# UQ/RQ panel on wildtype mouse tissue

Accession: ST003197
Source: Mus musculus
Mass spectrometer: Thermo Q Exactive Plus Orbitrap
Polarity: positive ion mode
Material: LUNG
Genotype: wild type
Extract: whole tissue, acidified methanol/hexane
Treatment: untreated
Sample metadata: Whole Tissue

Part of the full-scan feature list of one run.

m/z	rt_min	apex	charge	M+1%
834.593	2.11	2.6e4	-	-
811.649	2.12	3.3e4	-	-
858.519	2.12	2.9e4	-	-
834.492	2.13	3.3e4	-	-
803.584	2.13	3.9e4	-	-
817.574	2.13	2.3e4	-	-
811.649	2.14	3.0e4	-	-
788.638	2.14	2.7e4	1	26
820.576	2.14	2.3e4	-	-
817.561	2.16	2.5e4	-	-
834.492	2.17	3.4e4	-	-
834.592	2.18	2.4e4	-	-
772.577	2.21	3.0e4	-	-
861.523	2.22	2.8e4	-	-
857.759	2.22	2.5e4	-	-
669.419	2.22	2.5e4	-	-
705.543	2.22	3.4e4	-	-
834.597	2.23	2.4e4	-	-
757.580	2.25	2.3e4	-	-
625.392	2.25	4.0e4	-	-
817.453	2.25	3.9e4	-	-
701.410	2.25	3.7e4	-	-
861.523	2.26	2.9e4	-	-
677.531	2.26	2.5e4	-	-
820.598	2.27	3.2e4	-	-
653.548	2.27	6.1e4	-	-
789.522	2.27	2.5e4	-	-
852.495	2.27	2.5e4	-	-
832.510	2.27	2.6e4	-	-
772.581	2.27	3.2e4	-	-
789.545	2.28	2.6e4	-	-
788.637	2.30	2.8e4	-	-
789.526	2.31	2.5e4	-	-
705.552	2.31	3.4e4	-	-
834.596	2.32	2.7e4	-	-
834.516	2.32	3.2e4	-	-
601.520	2.33	4.0e4	-	-
604.536	2.34	5.2e4	-	-
762.585	2.34	4.9e4	-	-
818.599	2.34	3.0e4	-	-
856.513	2.34	2.5e4	-	-
686.397	2.34	2.3e4	1	31
876.545	2.34	2.4e4	-	-
811.651	2.35	3.7e4	-	-
910.553	2.35	3.1e4	-	-
858.518	2.35	2.7e4	-	-
692.525	2.35	2.3e4	1	49
676.528	2.35	5.2e4	-	-
834.525	2.36	3.4e4	-	-
884.537	2.36	2.3e4	-	-
705.549	2.36	3.3e4	-	-
834.592	2.36	2.9e4	-	-
885.547	2.36	2.6e4	-	-
852.493	2.38	2.8e4	-	-
757.576	2.38	2.8e4	-	-
834.524	2.38	3.7e4	-	-
805.584	2.38	2.3e4	-	-
788.654	2.39	3.2e4	-	-
858.513	2.39	2.5e4	-	-
834.597	2.39	2.3e4	-	-
772.564	2.39	2.5e4	-	-
820.593	2.40	2.7e4	-	-
772.584	2.42	2.8e4	-	-
757.606	2.44	2.8e4	-	-
834.493	2.45	3.3e4	-	-
820.595	2.46	2.7e4	-	-
772.576	2.47	2.3e4	-	-
788.636	2.48	2.8e4	-	-
860.520	2.51	2.6e4	-	-
705.546	2.51	3.5e4	-	-
762.586	2.51	3.9e4	-	-
820.585	2.51	3.1e4	1	58
762.608	2.52	4.0e4	-	-
665.459	2.54	5.2e4	-	-
772.583	2.56	3.2e4	-	-
701.410	2.57	3.0e4	-	-
713.444	2.57	3.0e4	-	-
625.393	2.58	4.3e4	1	40
669.419	2.58	3.7e4	-	-
740.532	2.58	4.6e4	-	-
788.653	2.58	3.1e4	-	-
885.542	2.58	2.6e4	-	-
797.584	2.59	2.8e4	-	-
762.588	2.59	4.5e4	-	-
830.582	2.59	3.5e4	-	-
820.599	2.59	3.4e4	1	58
861.521	2.59	2.9e4	-	-
820.588	2.60	3.2e4	1	62
858.516	2.60	3.0e4	-	-
788.638	2.60	3.7e4	-	-
834.594	2.60	2.9e4	-	-
884.534	2.60	2.3e4	-	-
762.607	2.62	4.8e4	-	-
820.597	2.63	3.3e4	-	-
797.584	2.64	3.0e4	-	-
788.657	2.65	2.8e4	-	-
809.608	2.66	3.6e4	-	-
818.600	2.66	2.6e4	-	-
834.520	2.66	3.4e4	-	-
601.520	2.68	4.1e4	1	43
